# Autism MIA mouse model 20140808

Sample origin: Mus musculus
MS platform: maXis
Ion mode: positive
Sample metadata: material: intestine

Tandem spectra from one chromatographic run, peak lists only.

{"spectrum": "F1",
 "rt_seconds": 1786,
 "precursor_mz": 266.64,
 "peak_mz": [138.53, 266.64, 210.97, 154.94, 184.07, 257.64, 234.93, 93.70, 209.70, 172.95, 230.93, 241.13, 136.93, 166.54],
 "y": [100, 88, 87, 76, 76, 56, 54, 50, 50, 49, 48, 47, 45, 45]}

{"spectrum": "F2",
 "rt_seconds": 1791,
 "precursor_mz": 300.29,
 "peak_mz": [300.29, 277.64, 267.91, 210.97, 232.93, 289.97, 257.26, 234.96, 217.56, 240.96, 199.36, 230.11, 258.91, 212.92],
 "y": [100, 38, 36, 36, 35, 34, 31, 30, 29, 29, 27, 27, 27, 26]}

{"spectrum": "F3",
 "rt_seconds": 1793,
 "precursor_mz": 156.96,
 "peak_mz": [134.48, 106.99, 124.97, 142.98, 115.97, 125.98, 136.03, 133.99, 145.50, 117.96, 134.97, 152.95, 134.94, 156.96],
 "y": [100, 88, 79, 53, 50, 47, 45, 44, 39, 39, 39, 36, 34, 34]}

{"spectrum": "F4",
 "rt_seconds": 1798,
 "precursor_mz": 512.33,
 "peak_mz": [512.34, 311.26, 104.11, 177.11, 503.81, 393.84, 125.00, 242.92, 133.09, 149.13, 181.02, 433.85, 112.98, 452.06],
 "y": [100, 60, 33, 31, 29, 28, 27, 27, 27, 27, 27, 27, 24, 24]}

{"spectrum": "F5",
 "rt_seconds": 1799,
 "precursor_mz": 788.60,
 "peak_mz": [184.07, 788.62, 574.30, 602.69, 66.00, 642.37, 652.67, 624.26, 322.54, 614.22, 727.64, 786.33, 293.21, 292.10],
 "y": [100, 44, 42, 40, 38, 38, 36, 35, 34, 34, 32, 31, 29, 27]}

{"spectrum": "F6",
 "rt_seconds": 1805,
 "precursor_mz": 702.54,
 "peak_mz": [184.07, 319.11, 702.55, 581.80, 374.17, 532.27, 658.34, 675.05, 516.29, 180.11, 462.30, 544.46, 607.83, 653.69],
 "y": [100, 50, 48, 42, 41, 41, 41, 41, 40, 39, 37, 36, 36, 34]}

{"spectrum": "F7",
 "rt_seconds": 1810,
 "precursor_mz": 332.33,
 "peak_mz": [321.12, 299.14, 322.39, 332.34, 321.62, 164.16, 252.60, 240.59, 155.40, 301.40, 182.99, 254.87, 308.01, 267.08],
 "y": [100, 51, 49, 46, 39, 38, 38, 37, 36, 35, 33, 33, 32, 31]}

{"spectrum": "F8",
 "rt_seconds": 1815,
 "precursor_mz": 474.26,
 "peak_mz": [474.26, 195.00, 406.12, 424.84, 176.48, 421.84, 434.27, 311.66, 426.71, 341.59, 442.80, 428.12, 448.82, 450.76],
 "y": [100, 26, 26, 25, 24, 23, 23, 23, 23, 22, 21, 21, 21, 21]}

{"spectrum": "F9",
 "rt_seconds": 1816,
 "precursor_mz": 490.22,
 "peak_mz": [184.07, 365.15, 457.80, 220.09, 413.32, 188.33, 471.27, 161.78, 487.25, 454.60, 469.16, 419.41, 426.81, 464.86],
 "y": [100, 33, 33, 30, 30, 29, 29, 28, 28, 28, 27, 27, 27, 27]}

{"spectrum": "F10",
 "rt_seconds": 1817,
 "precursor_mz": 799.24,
 "peak_mz": [796.40, 743.71, 684.29, 708.27, 669.73, 46.63, 795.89, 634.30, 623.22, 544.41, 712.11, 701.24, 337.10, 703.61],
 "y": [100, 36, 35, 35, 33, 32, 32, 31, 30, 28, 28, 27, 26, 26]}

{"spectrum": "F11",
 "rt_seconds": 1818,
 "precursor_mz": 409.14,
 "peak_mz": [277.65, 390.25, 254.62, 355.12, 361.33, 327.86, 364.74, 255.12, 399.37, 238.25, 246.12, 398.82, 178.39, 392.14],
 "y": [100, 100, 97, 91, 91, 88, 88, 85, 83, 82, 82, 82, 80, 80]}

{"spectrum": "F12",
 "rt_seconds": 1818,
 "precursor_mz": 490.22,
 "peak_mz": [184.08, 125.00, 490.19, 109.11, 467.23, 217.10, 339.07, 442.19, 474.62, 376.86, 464.88, 332.86, 68.69, 157.06],
 "y": [100, 23, 23, 22, 22, 21, 21, 20, 20, 19, 19, 18, 17, 17]}

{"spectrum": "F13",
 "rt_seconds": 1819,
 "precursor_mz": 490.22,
 "peak_mz": [184.07, 401.17, 470.75, 394.89, 425.00, 317.06, 376.79, 401.63, 220.02, 155.06, 201.01, 384.84, 235.21, 435.31],
 "y": [100, 24, 21, 20, 20, 19, 19, 19, 18, 18, 18, 18, 18, 18]}

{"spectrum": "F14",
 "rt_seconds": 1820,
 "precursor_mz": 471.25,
 "peak_mz": [311.27, 431.22, 440.72, 471.26, 404.63, 66.19, 383.15, 278.84, 307.86, 469.27, 242.91, 351.25, 413.20, 431.27],
 "y": [100, 97, 61, 47, 45, 44, 42, 41, 40, 40, 39, 37, 37, 37]}

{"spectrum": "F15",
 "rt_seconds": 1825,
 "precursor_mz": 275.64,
 "peak_mz": [275.64, 266.64, 129.52, 157.54, 178.87, 234.44, 150.13, 267.16, 139.21, 138.53, 173.13, 114.54, 183.91, 233.02],
 "y": [100, 76, 60, 43, 37, 35, 29, 27, 26, 26, 26, 25, 25, 25]}

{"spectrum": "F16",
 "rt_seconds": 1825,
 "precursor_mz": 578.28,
 "peak_mz": [578.28, 476.25, 102.71, 205.17, 524.79, 491.23, 184.08, 270.09, 312.22, 311.20, 104.10, 313.16, 516.30, 543.67],
 "y": [100, 65, 55, 51, 48, 45, 45, 44, 43, 41, 40, 40, 40, 40]}

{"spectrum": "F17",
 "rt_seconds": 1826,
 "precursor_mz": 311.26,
 "peak_mz": [275.64, 266.64, 276.14, 138.39, 288.68, 257.63, 166.54, 120.52, 294.91, 284.10, 104.11, 269.91, 308.62, 276.16],
 "y": [100, 52, 48, 35, 34, 33, 32, 31, 30, 30, 29, 29, 29, 28]}

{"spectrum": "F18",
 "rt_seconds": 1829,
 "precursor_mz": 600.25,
 "peak_mz": [344.25, 279.15, 487.82, 544.75, 476.32, 600.37, 329.87, 130.05, 430.34, 219.20, 406.66, 533.26, 567.00, 146.98],
 "y": [100, 89, 89, 89, 88, 88, 86, 84, 79, 77, 77, 77, 77, 74]}

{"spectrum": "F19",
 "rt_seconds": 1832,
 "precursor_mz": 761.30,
 "peak_mz": [475.18, 299.14, 289.92, 761.11, 677.71, 759.35, 730.71, 477.18, 585.26, 623.48, 300.14, 444.25, 476.17, 571.76],
 "y": [100, 52, 36, 32, 31, 29, 28, 28, 27, 27, 26, 26, 26, 26]}

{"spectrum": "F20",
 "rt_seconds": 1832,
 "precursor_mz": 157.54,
 "peak_mz": [133.98, 142.99, 106.96, 124.85, 125.47, 134.98, 107.34, 143.47, 115.98, 133.96, 133.87, 97.96, 124.97, 125.00],
 "y": [100, 75, 56, 55, 55, 54, 52, 52, 47, 46, 43, 42, 42, 41]}

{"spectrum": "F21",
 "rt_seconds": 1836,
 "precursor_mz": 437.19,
 "peak_mz": [437.19, 289.10, 380.81, 388.82, 382.85, 312.96, 289.23, 418.00, 104.10, 392.70, 349.05, 370.94, 394.83, 338.87],
 "y": [100, 60, 55, 54, 50, 50, 49, 47, 40, 40, 38, 38, 38, 37]}

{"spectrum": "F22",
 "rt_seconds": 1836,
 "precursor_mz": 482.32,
 "peak_mz": [184.07, 482.31, 379.84, 309.06, 75.71, 446.85, 461.26, 148.01, 455.76, 343.82, 428.84, 359.64, 325.25, 187.14],
 "y": [100, 46, 33, 33, 30, 29, 26, 25, 25, 24, 23, 23, 22, 21]}

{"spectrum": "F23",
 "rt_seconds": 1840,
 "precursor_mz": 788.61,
 "peak_mz": [184.08, 788.86, 588.27, 314.35, 767.10, 601.50, 613.72, 636.22, 154.91, 494.33, 390.35, 539.52, 726.78, 760.12],
 "y": [100, 48, 42, 35, 31, 30, 30, 30, 30, 30, 28, 28, 28, 28]}

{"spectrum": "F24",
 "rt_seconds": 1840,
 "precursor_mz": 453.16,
 "peak_mz": [453.17, 311.25, 273.04, 155.01, 392.46, 93.85, 405.86, 360.88, 279.20, 359.24, 366.25, 247.54, 313.26, 389.23],
 "y": [100, 52, 37, 33, 31, 30, 29, 28, 25, 25, 25, 24, 24, 24]}

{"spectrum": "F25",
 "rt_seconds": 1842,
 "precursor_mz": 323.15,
 "peak_mz": [323.15, 279.65, 274.29, 158.56, 313.11, 191.16, 245.10, 312.95, 289.14, 283.90, 267.07, 282.10, 323.22, 300.43],
 "y": [100, 42, 37, 36, 36, 35, 32, 32, 31, 30, 29, 28, 28, 26]}

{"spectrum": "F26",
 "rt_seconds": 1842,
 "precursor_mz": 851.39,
 "peak_mz": [437.20, 438.20, 440.88, 500.49, 172.51, 671.50, 168.04, 441.25, 744.69, 358.49, 387.27, 851.41, 184.07, 581.45],
 "y": [100, 41, 10, 10, 9, 9, 9, 9, 9, 9, 9, 9, 8, 8]}

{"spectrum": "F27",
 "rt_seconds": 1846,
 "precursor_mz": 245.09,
 "peak_mz": [236.09, 169.05, 178.06, 227.08, 160.04, 135.08, 245.09, 194.13, 155.00, 221.15, 178.56, 203.18, 214.58, 196.61],
 "y": [100, 95, 76, 48, 44, 35, 25, 25, 24, 23, 20, 19, 19, 18]}

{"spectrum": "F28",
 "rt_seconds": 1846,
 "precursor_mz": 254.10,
 "peak_mz": [236.09, 234.94, 135.08, 227.07, 234.96, 212.92, 213.93, 98.97, 221.93, 227.58, 169.05, 192.42, 203.03, 113.18],
 "y": [100, 88, 88, 65, 56, 44, 42, 40, 40, 38, 37, 37, 37, 36]}

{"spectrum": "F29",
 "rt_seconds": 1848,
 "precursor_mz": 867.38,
 "peak_mz": [453.17, 454.17, 437.20, 415.22, 431.81, 531.31, 424.88, 390.03, 313.26, 452.02, 180.50, 188.11, 762.52, 847.07],
 "y": [100, 51, 11, 9, 9, 7, 7, 7, 7, 7, 7, 6, 6, 6]}

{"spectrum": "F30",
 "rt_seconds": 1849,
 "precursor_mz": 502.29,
 "peak_mz": [499.16, 437.20, 445.05, 361.28, 376.58, 381.02, 297.09, 359.00, 319.06, 297.05, 184.00, 362.28, 98.97, 438.19],
 "y": [100, 96, 48, 44, 44, 44, 41, 37, 36, 35, 34, 34, 33, 32]}
